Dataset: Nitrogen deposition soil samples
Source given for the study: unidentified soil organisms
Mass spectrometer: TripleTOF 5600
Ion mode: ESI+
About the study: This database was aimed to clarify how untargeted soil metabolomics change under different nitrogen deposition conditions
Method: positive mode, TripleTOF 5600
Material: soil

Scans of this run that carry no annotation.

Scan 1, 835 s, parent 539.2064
BEGIN PEAKS
73.049 / 4
147.064 / 2
148.068 / 5
221.085 / 4
224.084 / 5
267.033 / 6
281.050 / 16
282.050 / 28
283.052 / 22
284.053 / 30
341.117 / 2
506.102 / 27
506.136 / 3
522.127 / 2
539.208 / 100
END PEAKS

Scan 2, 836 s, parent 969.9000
BEGIN PEAKS
384.320 / 6
385.317 / 7
386.342 / 10
387.351 / 6
401.352 / 1
402.344 / 3
402.362 / 3
402.380 / 1
403.375 / 3
404.379 / 3
667.615 / 30
668.616 / 58
669.605 / 3
669.648 / 4
704.587 / 1
704.635 / 36
704.665 / 9
951.853 / 2
951.887 / 4
952.880 / 50
952.949 / 2
969.888 / 100
END PEAKS

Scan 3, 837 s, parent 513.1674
BEGIN PEAKS
101.056 / 3
123.944 / 1
164.920 / 1
513.164 / 100
END PEAKS

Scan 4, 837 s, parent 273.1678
BEGIN PEAKS
80.952 / 3
146.909 / 4
204.954 / 5
256.264 / 13
273.165 / 100
END PEAKS

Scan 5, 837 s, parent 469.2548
BEGIN PEAKS
409.195 / 3
469.252 / 100
END PEAKS

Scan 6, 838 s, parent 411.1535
BEGIN PEAKS
45.034 / 4
80.049 / 4
89.065 / 2
107.053 / 2
123.939 / 7
217.024 / 15
353.134 / 41
411.149 / 100
END PEAKS

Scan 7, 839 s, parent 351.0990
BEGIN PEAKS
117.103 / 4
134.073 / 1
136.072 / 3
172.122 / 4
351.101 / 100
END PEAKS

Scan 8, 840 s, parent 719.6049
BEGIN PEAKS
356.303 / 2
384.324 / 20
385.329 / 24
401.352 / 12
402.356 / 21
666.599 / 100
684.601 / 22
702.618 / 53
719.604 / 58
END PEAKS

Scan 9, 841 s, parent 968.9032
BEGIN PEAKS
384.326 / 8
386.338 / 13
401.353 / 16
403.363 / 14
665.601 / 4
666.600 / 9
667.611 / 100
668.609 / 8
668.634 / 3
950.880 / 7
951.851 / 21
951.889 / 52
END PEAKS

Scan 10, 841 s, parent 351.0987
BEGIN PEAKS
101.057 / 9
351.100 / 100
END PEAKS

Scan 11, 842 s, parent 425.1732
BEGIN PEAKS
81.072 / 29
90.974 / 23
113.105 / 51
127.150 / 36
155.068 / 100
211.093 / 47
END PEAKS

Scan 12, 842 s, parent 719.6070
BEGIN PEAKS
356.307 / 2
384.328 / 16
385.330 / 25
401.352 / 14
402.356 / 24
665.607 / 3
666.599 / 100
684.603 / 22
702.620 / 47
719.610 / 56
END PEAKS

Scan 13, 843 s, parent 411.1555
BEGIN PEAKS
80.948 / 3
81.051 / 1
98.922 / 2
133.089 / 3
217.020 / 4
353.115 / 4
411.153 / 100
END PEAKS

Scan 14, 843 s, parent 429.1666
BEGIN PEAKS
98.920 / 3
117.107 / 11
120.988 / 6
429.170 / 100
END PEAKS

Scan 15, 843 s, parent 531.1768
BEGIN PEAKS
121.064 / 4
395.167 / 8
395.186 / 8
531.175 / 100
END PEAKS

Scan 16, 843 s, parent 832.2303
BEGIN PEAKS
73.051 / 2
147.067 / 5
207.031 / 7
221.081 / 13
281.051 / 28
341.012 / 14
353.128 / 4
355.069 / 51
415.034 / 18
503.100 / 7
832.228 / 100
END PEAKS

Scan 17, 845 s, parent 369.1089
BEGIN PEAKS
55.055 / 2
82.947 / 1
88.077 / 9
91.054 / 11
96.923 / 4
101.063 / 3
121.065 / 3
133.066 / 10
164.920 / 5
198.186 / 3
301.140 / 19
327.078 / 14
352.239 / 6
369.112 / 100
END PEAKS

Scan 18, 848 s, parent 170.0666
BEGIN PEAKS
66.021 / 12
68.984 / 100
84.961 / 3
86.993 / 30
110.009 / 16
129.040 / 3
END PEAKS

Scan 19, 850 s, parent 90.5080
BEGIN PEAKS
40.022 / 4
41.029 / 6
42.038 / 3
43.021 / 3
49.991 / 7
55.937 / 3
55.982 / 3
56.968 / 8
57.937 / 100
69.996 / 3
73.931 / 4
81.939 / 6
83.939 / 16
83.996 / 5
84.945 / 7
END PEAKS

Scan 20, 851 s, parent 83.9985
BEGIN PEAKS
40.021 / 4
40.024 / 2
41.030 / 12
41.041 / 16
42.037 / 60
43.056 / 6
57.936 / 100
73.932 / 4
END PEAKS

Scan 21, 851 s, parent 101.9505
BEGIN PEAKS
41.043 / 19
42.041 / 9
43.022 / 36
43.058 / 9
55.959 / 100
56.967 / 16
58.068 / 15
60.046 / 18
60.959 / 13
71.952 / 74
72.081 / 10
72.935 / 14
73.933 / 4
74.098 / 5
101.950 / 42
END PEAKS

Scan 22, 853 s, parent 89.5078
BEGIN PEAKS
43.022 / 2
55.936 / 30
68.994 / 4
71.930 / 5
72.938 / 11
81.938 / 100
82.938 / 4
82.997 / 4
END PEAKS

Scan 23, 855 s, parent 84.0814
BEGIN PEAKS
40.023 / 3
41.031 / 5
41.042 / 25
41.911 / 6
42.038 / 100
43.057 / 18
53.003 / 2
57.937 / 35
68.051 / 2
END PEAKS

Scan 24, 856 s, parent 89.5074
BEGIN PEAKS
40.021 / 4
55.937 / 31
68.995 / 8
71.930 / 5
72.939 / 19
81.938 / 100
82.940 / 3
END PEAKS

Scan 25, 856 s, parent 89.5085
BEGIN PEAKS
42.038 / 4
55.936 / 28
68.995 / 4
69.940 / 2
71.929 / 4
72.938 / 14
81.939 / 100
82.937 / 2
82.997 / 4
END PEAKS

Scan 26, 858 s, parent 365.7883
BEGIN PEAKS
72.936 / 6
84.960 / 94
101.059 / 15
113.868 / 31
143.880 / 18
156.891 / 37
156.904 / 18
172.865 / 48
172.886 / 19
173.887 / 14
192.850 / 30
201.868 / 10
201.886 / 31
202.894 / 52
214.915 / 43
217.793 / 65
217.886 / 43
220.879 / 11
230.891 / 100
231.801 / 45
233.780 / 34
246.861 / 52
246.872 / 11
302.821 / 13
316.192 / 13
320.226 / 59
320.251 / 39
END PEAKS

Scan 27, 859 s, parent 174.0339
BEGIN PEAKS
55.938 / 19
56.944 / 34
59.931 / 20
68.945 / 9
69.937 / 10
70.943 / 19
70.961 / 24
71.929 / 5
71.949 / 5
71.958 / 10
72.937 / 100
72.944 / 15
74.065 / 22
74.935 / 10
84.960 / 26
90.903 / 63
91.058 / 11
91.900 / 5
96.942 / 34
100.955 / 34
112.902 / 6
114.949 / 31
129.950 / 7
129.994 / 13
132.958 / 13
END PEAKS

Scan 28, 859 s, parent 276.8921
BEGIN PEAKS
55.938 / 20
56.941 / 10
56.967 / 17
57.075 / 17
72.937 / 30
84.960 / 100
95.084 / 4
96.995 / 39
112.898 / 31
112.990 / 28
127.863 / 40
128.873 / 5
128.893 / 35
129.876 / 5
130.979 / 15
140.914 / 26
142.909 / 8
143.863 / 19
144.865 / 53
156.888 / 44
173.047 / 17
173.871 / 70
186.915 / 24
217.855 / 39
END PEAKS

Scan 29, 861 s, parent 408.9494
BEGIN PEAKS
128.873 / 6
143.860 / 9
172.864 / 98
200.873 / 26
202.868 / 16
202.880 / 8
215.789 / 33
217.054 / 6
217.858 / 17
218.848 / 28
218.868 / 41
230.894 / 45
246.809 / 6
262.867 / 12
274.800 / 40
274.819 / 25
277.922 / 6
318.793 / 100
363.782 / 21
367.822 / 29
END PEAKS

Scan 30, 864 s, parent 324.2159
BEGIN PEAKS
46.069 / 71
72.937 / 13
84.960 / 32
87.044 / 27
90.949 / 18
112.898 / 10
115.076 / 27
127.890 / 8
128.895 / 5
149.021 / 100
156.888 / 16
160.852 / 9
160.998 / 12
172.863 / 34
173.860 / 9
174.880 / 9
185.895 / 6
192.855 / 39
202.891 / 10
203.865 / 7
219.860 / 10
222.863 / 21
236.842 / 25
236.868 / 27
248.873 / 11
263.865 / 11
279.175 / 8
302.818 / 16
END PEAKS
